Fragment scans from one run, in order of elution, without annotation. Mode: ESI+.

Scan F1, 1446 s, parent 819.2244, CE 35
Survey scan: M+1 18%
308.3530,129
472.3633,251
625.2723,79
642.7337,84
665.9591,447
666.8063,88
673.9740,165
679.9849,554
680.8084,152
687.7371,142
688.5226,82
690.3677,78
706.3155,79
722.2889,162
730.5237,177
736.1769,646
736.9861,751
744.7883,422
745.4219,120
764.2248,162
777.7327,587
778.5323,368
779.2604,114
786.4776,999
787.3900,190
800.6274,246
801.4272,179
808.3101,138

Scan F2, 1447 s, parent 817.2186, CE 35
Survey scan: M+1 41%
291.1190,135
309.1423,353
317.1117,105
332.2567,146
347.1663,999
354.0156,59
359.2485,142
389.3693,55
509.1898,109
554.3602,156
618.5585,81
628.0727,79
631.5598,107
672.9055,184
677.8582,158
686.7548,317
692.0103,80
718.6573,57
728.3488,105
743.4075,278
748.4039,79
751.3265,125
780.4410,576
791.3082,89
798.9325,85
799.5457,103
800.3185,301
802.0726,82

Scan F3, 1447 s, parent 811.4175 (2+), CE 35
308.3069,31
665.8163,137
666.4573,172
680.0888,853
681.0004,192
722.7275,227
723.5392,51
727.5281,64
736.5920,999
737.4689,208
788.1207,219
788.9869,83
793.0488,77
793.7732,43
994.5200,53
1065.4113,107
1066.4442,71
1164.5005,217
1165.4832,225
1166.4880,61
1221.4272,116
1222.4786,125

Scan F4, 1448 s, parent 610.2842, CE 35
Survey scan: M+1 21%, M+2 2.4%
195.1230,190
236.1310,93
365.2536,148
366.1999,56
368.1970,105
397.2426,977
398.1984,234
436.1183,123
448.2208,999
449.3029,219
577.2230,228
578.2161,90
592.1497,42

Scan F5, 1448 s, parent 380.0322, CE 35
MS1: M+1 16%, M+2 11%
310.1212,122
311.1405,399
312.0123,999

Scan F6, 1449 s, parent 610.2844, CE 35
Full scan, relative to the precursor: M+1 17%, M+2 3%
174.1971,30
195.1331,182
236.1654,89
365.2496,134
366.2878,46
368.1923,103
397.2289,959
398.2157,232
434.1470,33
436.1321,119
448.1362,999
449.1628,241
577.2662,234
578.3335,76

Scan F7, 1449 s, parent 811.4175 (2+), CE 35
308.2383,44
666.0624,305
666.9683,69
671.6605,30
679.7857,425
680.4706,630
722.6500,217
723.5181,58
727.5456,92
728.2874,37
736.2270,677
736.9744,999
788.0804,235
788.9300,75
793.1400,88
793.9550,74
994.3563,55
995.4905,40
1065.3811,94
1066.4949,77
1164.4351,256
1165.4578,278
1166.4744,61
1221.4668,130
1222.4413,138
1223.5072,41

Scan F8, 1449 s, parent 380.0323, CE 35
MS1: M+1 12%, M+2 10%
309.9165,91
311.0675,362
311.9488,999

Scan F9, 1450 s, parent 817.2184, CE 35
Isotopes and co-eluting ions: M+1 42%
309.1691,228
317.2342,161
347.2087,665
386.9678,106
390.3944,116
478.5562,100
522.4394,122
535.1788,98
568.1653,97
569.4647,260
606.3337,256
631.3888,115
633.9120,114
672.4097,222
674.5098,122
685.8065,222
686.9139,672
691.2896,210
726.6524,267
729.6893,287
732.2246,155
735.1581,103
742.3176,314
743.5536,999
765.8270,318
771.0133,259
795.1138,587
799.0496,324

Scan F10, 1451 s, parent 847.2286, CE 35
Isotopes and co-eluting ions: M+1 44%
321.2217,91
339.0941,440
347.1817,999
439.3367,166
522.2866,142
552.2216,91
570.7980,94
652.2604,142
684.4161,161
685.0753,78
692.5325,83
715.6136,170
745.4032,80
758.9406,88
763.5966,88
772.3859,510
772.9941,365
779.0583,225
781.3569,121
783.7300,151
787.0800,125
808.3128,121
815.1859,201
823.7545,160
824.4020,169
828.2714,128
828.8730,169
830.8382,230

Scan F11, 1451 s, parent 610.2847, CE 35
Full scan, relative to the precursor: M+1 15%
174.1501,35
195.1152,181
224.1513,34
236.1388,91
365.2339,147
366.2417,39
368.2073,110
397.2140,999
398.2500,239
434.1263,31
436.1367,127
448.2118,999
449.2809,241
577.1952,227
578.1944,67

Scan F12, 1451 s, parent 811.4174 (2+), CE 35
308.2095,41
439.2766,37
665.8240,181
666.4796,172
671.2321,36
680.0586,987
680.9653,130
722.6385,249
723.3600,53
727.7186,90
728.3508,30
736.2498,638
736.9821,999
780.4533,32
788.1279,240
788.9519,44
792.7430,40
793.6099,108
994.4700,79
995.4532,40
1065.4355,133
1066.4390,86
1164.4894,301
1165.5049,231
1166.5642,73
1221.4451,130
1222.4949,98
1223.4612,32

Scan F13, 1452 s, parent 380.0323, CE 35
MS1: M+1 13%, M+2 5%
310.0088,82
311.0105,299
311.9540,999

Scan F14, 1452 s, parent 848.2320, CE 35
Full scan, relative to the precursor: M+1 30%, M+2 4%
259.0115,169
315.3025,115
344.9978,126
347.0564,999
348.1352,659
356.3867,380
388.9459,307
390.0493,221
398.0323,190
405.2833,126
438.4263,320
504.3509,211
506.3378,507
549.4046,371
575.2979,147
587.1396,464
637.1913,253
638.0695,317
685.5760,158
691.1592,117
718.2474,397
748.0341,200
815.0160,966
816.3649,232
822.2867,274
830.4327,137

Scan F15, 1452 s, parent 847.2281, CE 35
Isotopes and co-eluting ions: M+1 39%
244.1345,44
273.2488,85
313.9007,38
318.1887,64
320.9222,145
332.1855,329
339.1176,533
347.2170,999
357.7103,47
389.0328,183
491.1546,281
518.0096,62
555.3139,32
557.4365,86
564.8272,59
625.0154,65
671.2326,61
684.1689,130
772.5543,204
774.5703,92
786.2480,37
815.1222,56
817.1098,159
829.1375,205

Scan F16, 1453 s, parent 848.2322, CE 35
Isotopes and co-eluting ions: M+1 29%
321.1642,56
332.1098,111
339.0494,397
347.1567,999
389.0364,166
413.0961,79
490.7571,63
492.1985,41
500.5946,37
509.2397,88
510.1879,73
538.5943,50
641.4539,90
683.9905,56
685.0911,46
760.3871,112
779.1274,107
808.8645,77
829.1436,81

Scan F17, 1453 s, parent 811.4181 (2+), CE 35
308.2769,49
666.0927,246
666.9052,37
679.8144,370
680.5510,543
722.5795,182
723.3660,52
727.5228,52
728.3787,55
736.5302,999
737.4186,250
788.1209,202
793.0251,70
994.4028,53
995.4025,32
1065.3928,84
1066.4246,65
1164.4769,193
1165.4851,164
1166.4845,54
1221.4558,122
1222.5334,96

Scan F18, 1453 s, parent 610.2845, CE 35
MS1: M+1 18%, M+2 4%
195.1084,181
236.2061,105
365.2119,125
366.3445,50
368.2110,97
397.2494,944
398.3043,234
436.0667,139
448.1438,999
449.2841,220
577.1880,252
578.2001,84
592.1927,34

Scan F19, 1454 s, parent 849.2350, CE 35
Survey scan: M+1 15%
303.1102,438
340.2599,304
347.0027,170
349.3615,134
391.0337,337
394.1279,167
413.0275,346
425.0579,278
492.0273,210
495.0244,100
601.1243,345
635.6794,100
671.0940,238
672.1942,92
673.5075,278
687.3166,679
700.2743,185
718.1448,384
720.4985,991
739.8749,413
744.1879,185
797.5672,579
798.8137,92
808.7629,272
813.1237,100
816.4361,999
832.5179,310
834.0392,151

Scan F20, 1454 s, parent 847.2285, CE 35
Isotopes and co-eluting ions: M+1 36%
331.3618,45
332.1340,54
339.2012,208
347.2181,999
389.1146,154
413.2082,37
473.3385,35
491.1558,99
500.8604,62
509.0138,113
526.5529,35
546.3893,110
550.6469,59
591.7872,53
626.7834,151
685.0721,78
699.8718,52
758.4971,44
772.5629,172
801.8232,404
814.3306,76
815.1857,33
817.7758,31
829.1419,191

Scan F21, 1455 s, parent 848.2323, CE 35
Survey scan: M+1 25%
332.1740,122
339.0338,414
347.1025,999
389.2648,97
491.3213,35
500.9465,34
509.2178,37
828.9615,52

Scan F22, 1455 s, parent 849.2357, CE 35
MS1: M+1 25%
298.7988,231
333.2710,365
339.0543,451
348.1299,572
457.4056,296
473.3247,183
493.4180,620
495.4970,121
510.5052,174
525.2885,620
568.2476,223
579.3793,181
586.3991,206
673.2839,788
735.3530,280
782.5080,345
785.8183,584
796.9669,999
813.0510,388
831.4111,703

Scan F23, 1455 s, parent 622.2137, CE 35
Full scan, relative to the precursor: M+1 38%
177.1873,381
231.0570,42
285.1427,46
374.0648,999

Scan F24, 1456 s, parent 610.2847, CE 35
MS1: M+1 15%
174.1192,42
195.1272,174
224.1744,31
236.2229,93
365.1783,147
366.2547,53
368.1879,98
397.2200,999
398.2314,232
434.1873,33
436.1846,120
437.1585,30
448.1684,985
449.2139,256
577.1492,251
578.2943,95
592.2453,33

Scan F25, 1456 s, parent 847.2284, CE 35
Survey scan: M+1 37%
338.8595,402
347.1102,999
359.0844,49
389.1926,277
395.7572,62
473.1893,49
491.1760,67
496.4921,44
509.2189,298
522.3987,86
537.4023,139
590.9760,98
699.3458,41
701.4200,106
710.0244,61
749.3483,139
753.1299,111
759.1925,42
763.8293,88
765.5006,270
771.7626,52
773.4180,156
802.9016,46
806.0093,63
815.1738,107
823.9255,69
825.4390,69
829.2842,198

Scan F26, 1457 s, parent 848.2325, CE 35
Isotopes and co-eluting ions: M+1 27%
332.1076,110
339.1568,329
347.1311,999
389.1594,79
491.2523,64
500.9589,43
509.0994,49
829.0463,33

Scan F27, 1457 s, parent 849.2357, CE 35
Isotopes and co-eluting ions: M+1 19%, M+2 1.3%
369.2690,313
388.8955,135
480.5508,339
520.1971,350
583.5220,194
609.3472,126
613.5156,176
669.1478,184
673.4006,227
687.1304,588
706.3445,301
750.9516,203
785.8788,115
789.1341,999
817.3310,781
818.7959,242
831.1050,739

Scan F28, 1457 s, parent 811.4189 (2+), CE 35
308.1784,30
666.0888,247
667.1135,33
680.0727,660
680.9580,105
722.6208,152
728.1848,67
736.6055,999
737.5266,196
788.0601,156
788.9003,47
793.1655,79
994.3317,56
995.3342,36
1065.3943,106
1066.4952,68
1164.4636,200
1165.4558,148
1166.4705,37
1221.4915,100
1222.5029,92

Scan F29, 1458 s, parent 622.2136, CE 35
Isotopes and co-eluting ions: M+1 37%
177.1795,419
230.9174,39
285.1484,64
374.1688,999

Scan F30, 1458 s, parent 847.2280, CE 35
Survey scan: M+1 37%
317.0242,36
321.1028,30
332.1543,77
338.9815,229
347.2065,999
389.1842,85
404.1227,30
508.8967,51
653.1975,48
684.8356,31
726.4915,37
772.2794,33
778.4946,74
797.9846,38
803.6946,33
809.3912,46
815.3896,103
825.9733,356
828.8087,32

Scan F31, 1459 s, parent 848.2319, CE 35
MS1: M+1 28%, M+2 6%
240.1888,77
301.2786,104
317.3143,161
332.3712,54
333.0657,68
345.2798,68
347.3015,81
389.1723,352
414.3394,45
433.4514,86
479.4631,186
501.2279,80
509.4008,124
584.4530,145
668.0362,141
684.9448,50
724.3188,87
745.6647,167
772.3749,145
773.4065,86
779.1308,372
795.1180,90
804.4471,50
813.6177,424
815.0844,145
829.4009,135
830.8895,999

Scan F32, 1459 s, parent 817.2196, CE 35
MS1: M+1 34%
308.0199,76
309.1017,177
317.2826,46
331.1534,36
332.3023,203
347.0655,999
389.3826,58
491.2569,79
508.2392,35
509.1379,167
654.0563,75
654.9069,51
687.1036,226
691.0552,37
743.4763,147
758.0715,43
784.1776,104
786.2062,63
792.9925,61
799.2070,49

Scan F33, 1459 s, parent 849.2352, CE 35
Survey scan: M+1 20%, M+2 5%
304.1660,117
346.9753,334
406.3269,104
432.9034,107
445.3500,107
453.3679,193
509.9964,154
585.9920,250
590.3627,224
618.7780,244
633.4098,272
640.3671,336
673.3588,219
680.6310,91
706.0264,106
712.1936,101
717.3563,96
759.3561,169
761.0595,146
796.0863,113
797.3603,971
802.1678,116
805.3666,203
813.5805,154
817.3094,275
823.2709,147
827.5963,639
831.5859,999

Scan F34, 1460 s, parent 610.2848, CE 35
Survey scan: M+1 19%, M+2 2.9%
174.2038,31
195.1870,174
236.1621,84
365.1895,140
366.2308,50
368.1901,102
397.2014,992
398.3069,254
436.0960,142
448.1063,999
449.2715,257
577.2221,239
578.2974,94

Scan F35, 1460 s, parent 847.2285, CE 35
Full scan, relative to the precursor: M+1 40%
310.0821,30
320.9838,112
331.3229,111
332.2331,176
339.2051,361
347.2111,999
389.0886,33
423.3111,109
443.2529,38
491.4974,42
582.3296,50
634.1756,38
666.3482,37
677.1102,40
699.3862,54
701.9037,60
715.6690,158
718.8004,32
729.1187,37
758.6179,65
764.5632,66
772.2945,134
773.0411,71
819.5099,88
824.3412,65
828.9760,198
832.6458,58

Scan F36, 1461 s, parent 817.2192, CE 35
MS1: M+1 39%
279.1939,36
302.2465,43
309.1537,237
315.0725,71
332.0045,150
339.2952,117
341.1316,35
347.2291,999
392.0269,58
393.2752,107
421.2877,33
440.0040,44
491.1415,48
492.2067,33
577.1425,45
621.0907,36
631.4368,62
640.1445,39
664.0035,33
672.9478,32
687.0449,58
735.1684,42
737.4120,59
743.5032,259
773.0954,94
798.4139,90
799.1686,37
800.6236,72

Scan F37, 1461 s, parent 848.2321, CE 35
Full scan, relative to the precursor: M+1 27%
339.0633,269
347.1393,999
347.9916,120
367.1523,93
389.1280,109
398.8121,96
417.1953,119
428.9348,93
439.2668,127
449.8107,183
491.2756,148
501.1387,88
524.0029,137
581.9645,206
612.3757,151
638.1529,113
642.0934,140
652.3035,90
665.9898,87
680.0732,100
703.4764,185
724.4041,380
739.1387,112
771.1564,186
812.4866,93
819.0322,360
826.0655,259
830.2564,144

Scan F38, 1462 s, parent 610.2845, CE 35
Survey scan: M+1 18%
174.1150,31
195.0580,194
236.1558,89
365.2327,131
366.2180,40
368.2062,114
397.2204,988
398.1985,252
436.1282,138
437.1838,32
448.1918,999
449.1366,237
577.2641,222
578.3599,84

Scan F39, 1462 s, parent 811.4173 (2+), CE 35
308.2551,40
538.1647,30
665.7690,127
666.4870,174
680.0751,719
680.9567,156
722.7160,191
723.5079,53
727.6968,52
736.6124,999
737.3890,259
787.7096,55
788.4959,184
793.1977,61
793.9798,63
994.3155,52
995.4191,47
1065.3558,80
1066.4243,85
1164.4330,182
1165.4576,192
1166.4912,58
1221.5107,94
1222.5323,117
1223.5742,36

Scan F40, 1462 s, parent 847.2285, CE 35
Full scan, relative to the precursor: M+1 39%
317.0252,54
332.0877,149
339.1233,214
346.1812,53
347.0704,999
389.2052,55
508.8816,52
569.3908,45
609.2111,42
684.0413,42
701.6415,73
715.8154,60
730.1459,33
758.4307,55
772.3752,94
789.3615,48
812.6316,47
814.0277,32

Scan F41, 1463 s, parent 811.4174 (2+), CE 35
666.0825,285
666.9330,56
679.9964,725
680.9165,158
722.2803,100
722.9996,130
727.7223,59
736.5616,999
737.3907,220
788.0257,176
788.9519,36
793.0788,51
793.9872,42
994.3826,58
995.3981,46
1065.3865,116
1066.4600,72
1164.5024,236
1165.4197,143
1166.5339,48
1221.5403,113
1222.5492,96

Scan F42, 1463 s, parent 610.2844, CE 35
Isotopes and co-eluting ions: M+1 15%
195.1575,189
224.2141,34
236.1426,111
365.1434,130
366.1327,50
368.1479,117
397.2061,978
398.2507,225
436.1335,98
448.1679,999
449.2127,242
577.2044,234
578.2819,96

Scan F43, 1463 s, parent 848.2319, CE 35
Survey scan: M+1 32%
289.1237,68
309.1590,186
332.1566,139
338.9205,134
347.0453,999
348.1796,81
389.0004,241
413.4816,76
476.4578,92
493.2612,87
509.1321,171
535.1679,73
536.8331,83
557.3431,63
651.8537,169
654.0598,156
685.1081,147
721.8950,199
746.4108,224
759.4372,126
761.6199,213
780.1607,501
783.0969,62
785.9946,191
789.0966,126
803.5790,74
813.6989,337
830.1586,340

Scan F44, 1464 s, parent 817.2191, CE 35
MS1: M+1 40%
308.2228,147
309.0077,155
332.3981,187
337.7380,171
347.2065,999
380.0975,146
391.2952,142
392.2722,480
393.1462,152
491.2615,149
508.0385,347
509.0325,368
563.6916,215
587.9844,195
610.5312,140
631.4520,197
665.7457,179
672.9654,392
677.8145,191
686.8088,545
730.4440,148
734.6666,412
743.3875,701
744.2293,175
771.1500,150
780.2977,236
784.2391,220
798.9022,244

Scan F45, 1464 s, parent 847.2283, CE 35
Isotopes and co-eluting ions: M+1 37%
322.8748,44
332.1422,127
339.1228,157
347.1338,999
409.3084,37
460.3040,31
491.0460,44
608.4402,40
647.7003,33
671.1098,49
680.1766,43
704.5155,40
772.1033,145
789.6184,59
800.2091,30
824.0247,49
829.0489,91

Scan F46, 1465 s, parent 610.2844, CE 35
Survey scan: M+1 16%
174.1030,37
192.1153,32
195.1395,201
224.1048,32
236.1586,90
365.2163,169
366.2151,64
368.1427,144
397.1578,980
398.1700,277
434.1942,41
436.1295,125
437.1335,33
448.1520,999
449.2001,249
577.1845,229
578.2065,100
592.2345,31

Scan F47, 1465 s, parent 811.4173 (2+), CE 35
308.2709,32
666.0459,224
666.9164,59
679.7257,248
680.4155,548
681.3619,33
722.3179,78
723.0706,164
727.9360,95
736.6381,999
737.4536,206
788.1400,174
788.9653,33
793.6376,78
994.4649,42
995.3732,52
1065.3582,70
1066.4358,75
1164.5326,194
1165.5000,195
1166.3994,63
1221.4498,102
1222.5446,100
1223.5261,35

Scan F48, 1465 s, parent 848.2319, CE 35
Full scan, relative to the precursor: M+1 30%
243.0735,55
292.9405,79
321.2077,72
324.2227,189
332.3497,84
339.0548,333
347.0495,999
348.2503,55
394.1572,123
405.3398,112
417.2066,53
423.2150,144
459.6537,81
492.1301,57
532.0269,98
540.0222,77
660.7536,95
685.3444,67
686.2412,131
701.0825,117
748.8715,62
755.4412,175
773.3881,237
805.6174,206
806.9196,74
811.4782,92
829.0913,115
831.6882,65

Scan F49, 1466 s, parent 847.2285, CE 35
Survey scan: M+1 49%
317.1477,30
321.3322,51
332.1691,130
339.1667,491
347.1970,999
389.1987,74
442.9771,42
491.2805,95
508.8530,83
555.0153,31
635.2483,98
671.2301,41
685.0101,86
702.0478,45
706.4365,40
715.8057,102
717.2343,31
754.2752,38
758.5490,57
764.0717,67
772.6738,78
802.9441,42
820.7478,146
828.0930,73
829.0517,62

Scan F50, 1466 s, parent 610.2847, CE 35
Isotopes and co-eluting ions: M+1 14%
192.1332,30
195.0961,185
236.1259,90
365.2650,150
366.2359,50
368.2244,119
369.2817,32
397.2182,945
398.2357,231
434.2332,33
436.1835,134
448.1484,999
449.1910,270
577.2378,234
578.2122,82
592.2421,34

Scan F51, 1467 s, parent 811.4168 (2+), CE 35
666.0532,222
667.0010,63
679.7482,352
680.4927,401
681.4205,35
722.6050,183
723.4477,41
728.1499,50
736.5740,999
737.4146,147
788.0491,123
788.8901,37
793.0837,69
793.9879,53
994.3502,48
995.5129,42
1065.4623,84
1066.4984,52
1164.4761,194
1165.5305,168
1166.5381,39
1221.5391,106
1222.5342,80

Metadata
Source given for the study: Spinacia oleracea
Instrument: LTQ-FT (Thermo Fisher Scientific)
This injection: treatment: UV cut film; tissue: leaf; organism: Spinacia oleracea; cultivar: Wasesaradaakari
